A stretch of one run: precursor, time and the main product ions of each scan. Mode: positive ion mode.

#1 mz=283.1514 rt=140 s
105.0318 (36), 119.0526 (53), 121.0234 (34), 121.0621 (36), 136.1176 (36), 142.0818 (35), 144.0629 (56), 149.0608 (63), 162.0493 (34), 166.0679 (41), 181.0714 (41), 200.0731 (39), 219.1021 (39), 237.8811 (41), 243.1483 (53), 246.1505 (39), 258.9183 (50), 265.0988 (35), 265.1435 (63), 281.1350 (56), 281.1848 (46), 283.1514 (999)

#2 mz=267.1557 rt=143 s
129.0709 (97), 137.0681 (128), 155.0621 (90), 156.9589 (93), 160.1030 (104), 161.0716 (86), 168.0629 (121), 182.0807 (90), 185.0663 (86), 191.0702 (107), 193.0937 (93), 195.0840 (221), 202.0005 (107), 209.1190 (118), 215.0203 (142), 231.1077 (169), 239.7989 (121), 245.0918 (156), 249.1442 (90), 258.0460 (111), 265.1415 (128), 267.1531 (999)

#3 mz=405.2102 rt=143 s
105.0330 (220), 130.0868 (115), 140.9919 (130), 149.0557 (130), 187.0889 (169), 206.0780 (130), 213.0612 (197), 220.0738 (137), 237.1019 (134), 248.1790 (105), 252.0164 (105), 256.1926 (118), 261.1625 (115), 288.1305 (134), 297.0706 (111), 322.0860 (105), 338.1527 (108), 349.2232 (121), 357.0845 (105), 403.1683 (156), 403.1947 (194), 405.2086 (999)

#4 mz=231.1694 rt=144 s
77.0365 (157), 86.0944 (999), 100.0782 (135), 102.0614 (157), 133.0590 (189), 135.9464 (167), 144.0239 (146), 149.0518 (184), 157.0483 (135), 166.0139 (124), 169.0855 (162), 176.0860 (140), 184.1692 (135), 190.0831 (146), 197.0146 (189), 198.0859 (162), 209.0628 (140), 213.0388 (146), 213.1062 (124), 214.1414 (324), 215.0963 (216), 218.0685 (211)

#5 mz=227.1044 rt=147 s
105.0238 (85), 110.1040 (85), 119.0862 (73), 121.0996 (158), 125.0966 (83), 161.9716 (133), 163.1106 (115), 164.1049 (83), 171.0513 (180), 178.0468 (198), 181.0768 (90), 183.0757 (83), 191.1083 (145), 191.1390 (85), 194.0773 (75), 205.0887 (143), 206.0697 (93), 209.0641 (80), 209.1566 (110), 215.0210 (95), 216.0492 (73), 227.1043 (999)

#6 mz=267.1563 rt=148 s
84.0810 (61), 119.0849 (35), 130.9759 (39), 156.0618 (39), 181.1273 (43), 183.1024 (49), 193.0127 (54), 197.0178 (60), 201.0394 (39), 201.0858 (37), 203.1437 (49), 205.0360 (64), 209.0966 (47), 213.9800 (36), 222.0486 (53), 231.1203 (37), 240.1001 (39), 247.1855 (39), 248.1445 (40), 249.1561 (40), 257.0317 (64), 267.1570 (999)

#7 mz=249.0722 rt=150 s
85.0295 (84), 86.1011 (110), 95.0857 (69), 105.0321 (87), 145.0990 (135), 161.0882 (77), 169.0660 (61), 175.0105 (79), 175.0753 (138), 182.1444 (61), 189.1019 (79), 200.0910 (72), 202.1071 (64), 203.1207 (66), 204.0244 (77), 210.0826 (59), 220.0903 (92), 229.1130 (112), 230.1355 (77), 232.1322 (77), 238.0623 (77), 249.0723 (999)

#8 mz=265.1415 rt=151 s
84.0828 (70), 99.0430 (57), 105.0319 (85), 110.0657 (36), 172.0974 (53), 177.0426 (39), 187.0774 (42), 197.0142 (46), 205.7959 (40), 206.0590 (58), 207.0672 (70), 207.0991 (637), 209.1098 (42), 215.0185 (40), 226.0803 (37), 233.0744 (46), 241.0644 (40), 246.1121 (70), 254.0568 (40), 256.0870 (37), 256.1766 (37), 265.1420 (999)

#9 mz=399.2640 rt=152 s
82.9846 (81), 136.0736 (72), 149.0580 (77), 159.0925 (72), 163.1249 (74), 189.2247 (79), 197.0159 (74), 203.0232 (72), 239.1088 (126), 245.0367 (72), 250.2888 (74), 251.0861 (74), 266.0681 (72), 286.7846 (72), 301.1683 (79), 311.1093 (85), 327.1076 (95), 341.0683 (83), 372.0729 (99), 380.1736 (119), 381.2533 (79), 399.2624 (999)

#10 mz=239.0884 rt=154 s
105.0319 (20), 122.0910 (18), 132.0843 (15), 133.0824 (24), 137.0935 (16), 145.0620 (19), 152.0684 (18), 157.0743 (18), 162.0861 (17), 163.0769 (104), 168.0418 (17), 176.0640 (17), 184.1034 (20), 199.0614 (22), 215.0346 (18), 221.0819 (31), 221.1575 (20), 222.1012 (18), 223.0453 (17), 235.0848 (16), 237.1091 (23), 239.0889 (999)

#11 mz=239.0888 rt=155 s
105.0304 (90), 130.9314 (63), 131.0696 (63), 141.0885 (75), 163.0768 (359), 163.1105 (80), 176.0787 (63), 179.1020 (78), 193.0912 (68), 193.1765 (63), 195.0515 (78), 197.1220 (80), 199.0974 (73), 207.0342 (88), 216.0626 (60), 218.9974 (93), 219.0959 (63), 220.1337 (148), 221.1146 (63), 223.8082 (78), 225.1394 (93), 239.0908 (999)

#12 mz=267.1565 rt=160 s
97.0251 (51), 107.0500 (55), 113.0070 (51), 123.0887 (68), 144.0565 (53), 167.1033 (55), 170.0650 (62), 174.0430 (53), 194.0581 (55), 213.1212 (51), 216.0611 (53), 220.1446 (58), 221.0789 (55), 223.0601 (127), 224.2604 (97), 227.1132 (53), 229.0638 (60), 239.1430 (62), 249.1094 (199), 250.1142 (125), 255.1025 (78), 267.1590 (999)

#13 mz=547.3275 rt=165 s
89.0598 (133), 131.8688 (32), 133.0848 (61), 147.0629 (29), 167.0670 (42), 168.0001 (29), 177.1112 (112), 215.0220 (30), 233.0748 (90), 241.0797 (29), 249.0801 (44), 259.0234 (33), 285.1500 (30), 307.1551 (35), 337.1036 (999), 338.1086 (166), 339.1129 (72), 371.2295 (35), 419.1300 (38), 436.1269 (33), 545.2067 (68), 547.3350 (146)

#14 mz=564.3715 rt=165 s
86.0936 (161), 89.0592 (206), 133.0879 (474), 153.0458 (137), 177.1131 (144), 183.0656 (144), 249.1126 (254), 269.2030 (117), 311.1866 (137), 323.1423 (137), 337.1032 (999), 338.1091 (127), 343.1036 (155), 365.1367 (199), 397.1624 (151), 433.1942 (185), 547.3350 (944), 549.9840 (151), 561.2823 (134), 561.3254 (185), 561.7269 (120), 562.2457 (182)

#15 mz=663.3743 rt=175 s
167.0688 (84), 183.0488 (87), 206.1177 (505), 222.1105 (206), 270.1404 (75), 271.1412 (82), 277.1938 (208), 320.9504 (87), 321.1629 (136), 337.1031 (211), 347.1556 (84), 353.4043 (77), 366.1251 (124), 387.9502 (87), 396.2545 (87), 410.0815 (84), 443.0876 (103), 455.1057 (96), 483.1031 (108), 518.6260 (91), 660.1696 (103), 663.3788 (999)

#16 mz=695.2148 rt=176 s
89.0605 (67), 177.1144 (56), 182.0821 (69), 206.1175 (82), 335.1143 (74), 337.1121 (114), 341.1353 (91), 345.1710 (56), 353.1972 (101), 365.1455 (109), 381.1827 (77), 470.2681 (56), 541.2141 (58), 549.1623 (577), 550.1606 (327), 551.1022 (58), 560.6130 (56), 580.1644 (58), 678.2692 (59), 679.4260 (146), 692.2692 (70), 695.2189 (999)

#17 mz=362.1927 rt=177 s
89.0626 (63), 99.0757 (33), 142.0872 (49), 153.9488 (43), 163.0306 (45), 163.0740 (357), 164.0807 (54), 167.0794 (38), 177.1091 (36), 186.0533 (45), 189.1122 (75), 206.1120 (36), 235.1491 (76), 261.1620 (35), 263.0788 (38), 301.1375 (36), 310.1020 (32), 316.0831 (33), 345.1277 (34), 357.2036 (40), 359.6879 (55), 362.1909 (999)

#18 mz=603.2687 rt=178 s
209.0495 (33), 227.0576 (130), 245.0689 (347), 246.0752 (33), 263.0791 (323), 264.0807 (34), 281.0871 (38), 365.1351 (21), 415.1633 (999), 416.1683 (180), 417.1712 (35), 433.1716 (53)

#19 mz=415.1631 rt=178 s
149.0601 (89), 163.0329 (55), 165.0295 (55), 181.0462 (50), 183.0321 (111), 193.1039 (59), 209.0496 (207), 215.0737 (52), 225.9278 (52), 227.0589 (490), 228.0620 (63), 245.0680 (805), 260.0901 (63), 263.0429 (102), 263.0803 (813), 264.0834 (62), 281.0912 (82), 290.1041 (58), 296.2063 (59), 372.1189 (68), 413.2122 (72), 415.1644 (999)

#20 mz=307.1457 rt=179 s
115.0572 (72), 121.0647 (185), 126.0926 (89), 137.0453 (175), 138.0902 (143), 150.0779 (72), 153.0417 (193), 159.0867 (72), 163.0381 (105), 164.0701 (87), 180.1030 (173), 184.0980 (97), 207.1059 (79), 217.0936 (79), 222.1111 (91), 247.0965 (173), 249.0912 (83), 289.1293 (121), 291.1764 (230), 305.1362 (101), 305.1534 (101), 307.1453 (999)

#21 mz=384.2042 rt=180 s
89.0601 (135), 107.0539 (47), 163.1195 (36), 175.1212 (49), 176.1271 (53), 177.1097 (45), 183.0923 (32), 188.1039 (70), 210.1223 (41), 217.0860 (42), 250.1156 (33), 252.9604 (39), 258.1401 (69), 266.0928 (37), 283.1648 (38), 351.1826 (38), 355.2102 (39), 373.2207 (44), 377.9873 (35), 382.1571 (58), 382.1979 (129), 384.2047 (999)

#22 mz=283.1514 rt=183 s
96.0873 (73), 99.0421 (70), 121.0630 (70), 129.0562 (89), 131.0944 (84), 133.0651 (84), 137.0432 (119), 139.1130 (100), 143.0486 (73), 145.0326 (78), 152.0425 (81), 163.0385 (116), 172.0364 (73), 173.0280 (73), 196.1690 (175), 205.1702 (105), 215.0130 (97), 247.1720 (76), 263.1794 (111), 266.1871 (456), 279.0576 (76), 283.1524 (999)

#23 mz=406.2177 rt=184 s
89.0591 (47), 133.0855 (103), 144.0793 (17), 161.0635 (24), 166.0920 (24), 177.1072 (42), 184.1106 (18), 188.1020 (58), 196.0421 (21), 232.1307 (33), 254.1425 (18), 263.1533 (17), 279.1304 (30), 364.1065 (18), 381.6725 (18), 388.2304 (18), 395.2248 (19), 403.2036 (23), 403.7146 (81), 404.1781 (21), 404.2131 (29), 406.2153 (999)

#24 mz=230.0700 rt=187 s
77.0387 (31), 105.0333 (546), 106.0373 (63), 145.0167 (34), 149.0586 (156), 150.0626 (135), 151.0609 (26), 160.9901 (59), 163.0289 (68), 179.0013 (147), 181.0376 (74), 197.0114 (264), 198.0155 (22), 207.0552 (60), 212.0996 (26), 215.0221 (312), 216.0262 (39), 225.0658 (73), 230.0702 (999)

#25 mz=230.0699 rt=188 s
77.0375 (30), 105.0333 (524), 106.0358 (52), 149.0600 (137), 150.0625 (126), 151.0622 (14), 160.9912 (65), 163.0276 (55), 179.0019 (103), 181.0384 (69), 197.0114 (191), 198.0158 (31), 207.0538 (45), 212.0973 (34), 215.0219 (219), 216.0261 (21), 225.0645 (60), 230.0700 (999)

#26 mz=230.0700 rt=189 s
77.0379 (29), 95.0526 (13), 100.9915 (30), 105.0326 (620), 106.0365 (61), 145.0174 (15), 149.0595 (170), 150.0635 (136), 160.9925 (48), 163.0282 (75), 179.0007 (99), 181.0410 (46), 197.0126 (233), 198.0128 (19), 207.0512 (48), 212.0982 (52), 215.0228 (302), 225.0642 (105), 230.0692 (999)

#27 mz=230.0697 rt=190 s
77.0403 (19), 95.0496 (36), 105.0335 (656), 106.0368 (55), 117.0000 (18), 145.0175 (28), 149.0592 (230), 150.0631 (114), 151.0685 (15), 160.9922 (72), 163.0290 (86), 179.0002 (91), 180.0079 (15), 181.0387 (35), 197.0132 (209), 198.0136 (19), 207.0540 (67), 208.0601 (16), 212.0959 (26), 215.0224 (269), 225.0636 (55), 230.0701 (999)

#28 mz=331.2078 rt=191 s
105.0343 (34), 122.1398 (15), 123.0443 (15), 149.0595 (650), 150.0656 (41), 151.0984 (22), 159.0907 (26), 161.0692 (21), 192.0296 (16), 197.0131 (26), 215.0244 (26), 230.0739 (61), 247.0805 (22), 255.1193 (29), 257.0844 (18), 288.9585 (15), 292.1145 (19), 301.1233 (48), 329.0284 (16), 329.1436 (55), 329.1922 (60), 331.2087 (999)

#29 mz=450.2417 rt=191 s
89.0603 (228), 105.0378 (77), 144.0711 (118), 148.1130 (60), 149.0584 (184), 165.1089 (61), 166.0896 (90), 180.1022 (87), 188.1003 (84), 207.0549 (80), 221.0341 (75), 229.0468 (67), 239.1224 (60), 266.1905 (68), 275.0789 (75), 305.1476 (62), 327.1892 (60), 439.2477 (97), 447.2353 (65), 448.1894 (70), 448.3107 (61), 450.2444 (999)

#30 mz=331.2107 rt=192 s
105.0331 (57), 130.0645 (73), 146.0596 (35), 149.0593 (965), 150.0622 (69), 178.9986 (36), 209.1633 (29), 226.0833 (24), 239.0776 (33), 253.1207 (22), 255.1120 (36), 256.1227 (23), 268.1285 (24), 280.1991 (22), 284.1048 (22), 295.1603 (28), 310.1558 (46), 310.2324 (22), 312.1800 (22), 329.1436 (32), 329.1948 (72), 331.2095 (999)

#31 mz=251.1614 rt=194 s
83.0842 (71), 84.0834 (63), 93.0711 (61), 105.0278 (51), 116.9933 (53), 122.0991 (63), 133.1021 (48), 135.0843 (122), 147.1103 (56), 155.1080 (58), 160.0803 (81), 175.0782 (61), 188.0739 (68), 191.0659 (58), 192.1028 (48), 193.1153 (61), 198.1286 (51), 201.0829 (84), 228.1418 (91), 233.0790 (53), 247.0894 (74), 251.1616 (999)

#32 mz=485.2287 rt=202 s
83.0860 (85), 126.0906 (175), 165.0524 (66), 173.0751 (61), 180.1000 (91), 182.1100 (66), 194.0544 (66), 225.0758 (72), 228.1022 (71), 233.0808 (72), 244.8714 (59), 261.1074 (107), 277.1022 (83), 279.1590 (64), 345.1376 (103), 360.1431 (999), 361.1487 (155), 436.1833 (63), 482.2069 (95), 483.2380 (131), 483.2810 (67), 485.2318 (321)

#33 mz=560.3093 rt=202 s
89.0586 (61), 133.0855 (83), 166.0857 (48), 177.1090 (78), 180.1040 (42), 188.1027 (32), 210.1167 (52), 221.1364 (35), 232.1269 (40), 254.1446 (55), 262.1258 (37), 276.1545 (43), 337.1097 (80), 351.1792 (32), 549.3198 (43), 549.8335 (103), 550.3175 (33), 557.3019 (173), 557.8295 (119), 558.2902 (37), 558.3325 (94), 560.3121 (999)

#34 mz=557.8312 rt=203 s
89.0593 (179), 133.0842 (588), 144.0820 (148), 177.1100 (455), 188.1029 (325), 199.1269 (158), 226.9157 (161), 232.1087 (170), 232.1245 (173), 254.1383 (161), 298.1785 (164), 347.0280 (179), 519.3024 (152), 538.8266 (232), 546.8549 (244), 549.3168 (269), 549.8199 (473), 550.3220 (229), 555.1854 (353), 555.3547 (170), 555.3782 (148), 557.8313 (999)

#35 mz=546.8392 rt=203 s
89.0596 (89), 131.0692 (22), 133.0842 (87), 177.1115 (50), 178.1185 (26), 188.1031 (23), 210.1202 (27), 221.1385 (46), 232.1292 (27), 233.0458 (22), 233.0810 (142), 234.0838 (21), 243.1551 (25), 283.1790 (21), 337.1042 (999), 338.1086 (166), 545.2905 (35)

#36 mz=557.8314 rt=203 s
89.0594 (290), 133.0876 (495), 144.0771 (232), 155.1076 (165), 166.0969 (192), 177.1116 (214), 181.1019 (187), 188.1002 (352), 210.0868 (178), 231.1261 (232), 243.0025 (178), 257.1142 (183), 273.1242 (165), 331.0987 (183), 396.0224 (192), 467.3236 (201), 523.2853 (170), 549.3171 (566), 549.8275 (428), 555.2690 (290), 556.2812 (241), 557.8309 (999)

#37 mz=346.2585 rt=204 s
125.1007 (78), 142.1195 (199), 149.0621 (87), 163.0731 (249), 164.0774 (203), 173.1142 (91), 188.0745 (78), 196.0989 (119), 196.1328 (140), 197.0207 (82), 211.1388 (112), 220.1348 (98), 232.1497 (94), 253.0710 (107), 255.1121 (217), 286.1286 (112), 289.1453 (114), 293.2091 (80), 316.1776 (82), 317.1993 (82), 323.1537 (85), 346.2555 (999)

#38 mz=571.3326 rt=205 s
89.0595 (745), 133.0853 (353), 144.0780 (183), 151.0800 (118), 166.0916 (468), 177.1119 (570), 221.1401 (196), 233.0799 (303), 247.0769 (139), 255.1444 (110), 258.1151 (133), 261.1038 (110), 274.1799 (125), 337.1102 (149), 342.6952 (136), 348.2055 (128), 361.1952 (115), 365.1348 (999), 391.1398 (128), 467.9634 (112), 555.1635 (165), 568.8535 (131)

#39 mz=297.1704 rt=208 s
83.0843 (185), 110.0594 (65), 124.0767 (264), 125.0835 (259), 126.0907 (999), 127.0938 (63), 136.0736 (76), 137.0814 (69), 164.0719 (151), 166.0910 (54), 180.1027 (52), 196.1031 (77), 197.1062 (56), 211.1232 (301), 212.1288 (163), 224.1290 (72), 269.1300 (120), 270.1356 (99), 271.1435 (130), 285.1613 (340), 286.1631 (85), 297.1708 (564)

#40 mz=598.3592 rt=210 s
126.0912 (21), 166.0863 (106), 178.0859 (24), 180.1018 (42), 212.1297 (25), 213.1375 (28), 271.1434 (22), 272.1510 (35), 285.1599 (94), 286.1639 (27), 303.1704 (22), 344.1725 (51), 345.1808 (670), 346.1841 (170), 347.1856 (21), 470.2649 (616), 471.2680 (214), 472.2713 (36), 595.3492 (999), 596.3525 (517)

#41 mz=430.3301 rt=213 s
124.0688 (97), 133.0860 (235), 142.0215 (72), 155.0994 (99), 159.0015 (76), 161.1317 (119), 168.1036 (76), 181.1020 (97), 183.0864 (74), 204.1068 (78), 257.1624 (72), 314.0808 (72), 328.0528 (76), 343.2036 (110), 344.2736 (91), 355.6664 (78), 414.1117 (104), 420.1936 (83), 428.1422 (85), 428.2444 (97), 428.3128 (150), 430.3345 (999)

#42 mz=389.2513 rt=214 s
84.0464 (29), 89.0620 (24), 108.0863 (26), 125.0911 (23), 180.1019 (32), 188.0735 (33), 194.0726 (25), 199.0729 (26), 203.0954 (26), 211.1376 (39), 266.0811 (29), 273.2102 (36), 282.0833 (26), 315.2026 (29), 337.1098 (33), 344.2620 (29), 352.1337 (25), 352.1961 (29), 371.2530 (29), 372.1560 (29), 373.2749 (30), 389.2505 (999)

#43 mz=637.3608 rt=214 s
89.0607 (127), 133.0843 (120), 183.1180 (120), 212.0919 (110), 271.1411 (110), 295.0815 (115), 299.1316 (214), 303.1812 (112), 323.1844 (107), 327.1734 (110), 337.1044 (122), 343.1675 (179), 348.2029 (117), 438.1982 (169), 466.2342 (999), 467.2390 (869), 468.2503 (441), 563.8135 (127), 591.3160 (593), 592.3207 (344), 593.3187 (217), 607.3274 (107)

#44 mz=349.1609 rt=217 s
95.0841 (57), 99.0835 (59), 109.0735 (63), 149.0607 (63), 155.0902 (65), 165.0577 (57), 207.0615 (57), 222.1120 (59), 224.1273 (57), 229.1293 (63), 257.1970 (66), 262.9922 (74), 271.9995 (57), 302.1465 (63), 303.1366 (172), 308.1373 (59), 309.0498 (70), 329.1524 (81), 333.1989 (101), 347.1888 (59), 347.3305 (81), 349.1608 (999)

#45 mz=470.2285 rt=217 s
89.0583 (110), 126.0992 (47), 133.0896 (57), 138.0536 (51), 166.0494 (57), 177.1111 (50), 180.0997 (59), 212.0864 (42), 232.1302 (49), 267.1091 (50), 281.1248 (64), 317.1493 (64), 330.2212 (43), 339.0466 (41), 345.1065 (79), 345.1450 (999), 346.1465 (210), 347.1512 (129), 351.1597 (42), 451.0343 (42), 468.2359 (59), 470.2244 (398)

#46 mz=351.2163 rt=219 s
149.0638 (46), 163.1124 (43), 169.1265 (31), 191.0972 (39), 195.0502 (37), 197.0185 (39), 197.1321 (31), 205.1021 (39), 205.1539 (31), 213.0446 (31), 226.0772 (33), 233.0634 (36), 327.1509 (34), 330.6780 (36), 331.1327 (50), 335.2195 (39), 335.8678 (43), 343.0969 (39), 346.2081 (33), 349.1650 (90), 349.2000 (267), 351.2132 (999)

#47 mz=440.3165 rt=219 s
106.0468 (138), 111.0764 (164), 116.0728 (151), 119.0866 (251), 181.1115 (143), 187.1082 (169), 190.0819 (164), 213.1586 (190), 233.0768 (999), 269.1391 (160), 297.1897 (177), 315.1990 (216), 334.0929 (160), 337.1097 (246), 389.0905 (143), 390.2704 (143), 402.3282 (147), 407.2180 (143), 425.2949 (294), 429.6610 (216), 432.2428 (160), 438.2880 (229)

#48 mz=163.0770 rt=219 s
100.9911 (34), 105.0352 (288), 123.1175 (57), 127.0564 (48), 137.0556 (61), 149.0641 (63), 163.0731 (999)

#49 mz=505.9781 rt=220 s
89.0589 (999), 102.0686 (330), 133.0850 (413), 169.0805 (123), 188.1003 (117), 191.1076 (123), 221.1358 (140), 233.0798 (156), 243.1234 (150), 249.1597 (120), 251.0812 (117), 257.9988 (137), 281.1499 (120), 325.1221 (150), 343.2210 (200), 346.1648 (117), 361.1858 (150), 401.6625 (123), 443.3465 (133), 467.3155 (133), 503.3622 (127), 504.3383 (133)

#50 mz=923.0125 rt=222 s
212.9171 (34), 245.9383 (78), 246.9193 (44), 247.9321 (187), 250.9134 (86), 259.9352 (42), 321.9296 (210), 341.9352 (48), 433.9457 (58), 451.9582 (65), 453.9485 (118), 454.9396 (49), 545.9557 (66), 563.9619 (56), 565.9642 (201), 566.9590 (59), 657.9692 (50), 677.9753 (423), 678.9758 (58), 789.9881 (609), 790.9801 (73), 923.0137 (999)

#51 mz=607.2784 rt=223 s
85.0292 (118), 103.0406 (266), 107.0458 (95), 127.0381 (275), 145.0500 (374), 163.0614 (305), 180.1015 (999), 181.1019 (122), 247.0792 (299), 248.0852 (152), 265.0915 (183), 301.1523 (249), 302.1547 (92), 303.1689 (599), 304.1705 (134), 307.1668 (151), 317.1487 (541), 318.1556 (166), 319.1664 (148), 349.1815 (221), 373.1789 (105), 391.1879 (283)

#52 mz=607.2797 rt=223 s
103.0381 (76), 124.0751 (80), 127.0380 (157), 145.0498 (231), 163.0620 (318), 180.1013 (789), 181.1017 (79), 247.0822 (214), 301.1545 (210), 303.1700 (999), 304.1680 (189), 307.1017 (179), 307.1676 (104), 315.1325 (86), 317.1467 (255), 337.1034 (113), 349.1841 (90), 373.1820 (131), 391.1884 (107), 483.2301 (66), 553.2377 (75), 605.2936 (74)

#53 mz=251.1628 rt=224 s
97.0996 (49), 105.0329 (68), 112.0861 (49), 113.0120 (54), 122.0762 (60), 125.0589 (46), 125.0951 (40), 137.0635 (44), 147.1125 (61), 163.0363 (40), 175.0403 (40), 175.1513 (46), 178.1224 (47), 193.0835 (47), 195.1136 (42), 201.0809 (47), 205.1644 (67), 206.0705 (54), 225.0013 (51), 233.1900 (42), 235.1380 (44), 251.1611 (999)

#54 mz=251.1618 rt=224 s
109.0991 (13), 120.0806 (13), 127.0163 (18), 133.9677 (12), 137.1302 (15), 155.1100 (17), 156.0737 (13), 172.9550 (13), 174.0573 (20), 176.1339 (14), 180.0999 (11), 194.0156 (16), 194.0462 (18), 203.0199 (16), 209.1592 (11), 219.0147 (13), 222.0694 (15), 226.0494 (11), 233.0807 (16), 240.1207 (40), 242.1946 (17), 251.1605 (999)

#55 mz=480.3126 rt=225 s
173.1377 (54), 202.0449 (39), 211.1535 (44), 224.0616 (43), 249.1524 (41), 251.1634 (156), 252.1728 (56), 307.6757 (48), 354.3104 (42), 359.1573 (52), 375.2140 (40), 380.3310 (699), 381.3329 (273), 382.3442 (723), 383.3540 (326), 398.3429 (270), 399.3469 (58), 400.3567 (215), 401.3593 (100), 463.2931 (40), 478.3014 (493), 480.3164 (999)

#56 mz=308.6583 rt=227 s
80.9486 (287), 82.0751 (303), 85.0658 (369), 91.0378 (360), 96.9922 (311), 99.0777 (270), 105.0761 (278), 113.9644 (418), 125.0462 (278), 136.9220 (442), 154.9328 (622), 163.0750 (409), 172.9436 (614), 190.9534 (999), 195.9550 (524), 213.9579 (295), 280.1287 (278), 283.0325 (311), 291.1851 (327), 297.1181 (287), 297.1434 (557), 306.1302 (278)

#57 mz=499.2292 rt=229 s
112.0866 (25), 261.1095 (999), 262.1130 (153), 380.3311 (173), 381.3349 (60), 382.3374 (25)

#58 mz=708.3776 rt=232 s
291.1555 (105), 293.1304 (117), 301.1536 (94), 326.1611 (86), 327.1666 (168), 330.6904 (86), 333.0142 (103), 365.1372 (528), 384.1769 (88), 386.1818 (184), 398.1806 (90), 399.1852 (111), 400.2098 (115), 458.2090 (771), 459.1565 (96), 459.2101 (283), 460.2230 (293), 461.2242 (107), 567.0667 (90), 585.3077 (205), 706.3577 (415), 708.3774 (999)

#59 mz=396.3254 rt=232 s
86.0994 (55), 105.0419 (60), 143.1077 (81), 149.0591 (187), 154.0685 (57), 162.0278 (55), 163.0861 (53), 166.0846 (55), 173.1364 (58), 189.0812 (79), 211.1088 (70), 215.0282 (72), 216.1083 (69), 267.1490 (57), 273.1554 (51), 328.8301 (65), 351.3137 (69), 365.1006 (51), 394.2169 (67), 394.2679 (65), 394.3437 (58), 396.3286 (999)

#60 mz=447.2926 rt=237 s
84.0807 (46), 85.0638 (49), 138.0458 (32), 163.1113 (38), 173.0571 (30), 181.0875 (36), 185.1318 (49), 199.1100 (44), 227.1266 (37), 239.1295 (84), 274.0731 (43), 340.2295 (33), 349.2099 (32), 351.1590 (48), 358.0708 (31), 375.2196 (43), 391.2852 (49), 399.2957 (31), 444.3797 (62), 445.2083 (45), 445.2656 (47), 447.2927 (999)

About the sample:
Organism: Homo sapiens
Mass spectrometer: maXis
Study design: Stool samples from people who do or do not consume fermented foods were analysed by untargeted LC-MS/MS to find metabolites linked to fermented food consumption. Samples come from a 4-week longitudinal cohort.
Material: feces
Data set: Danone fermentation study
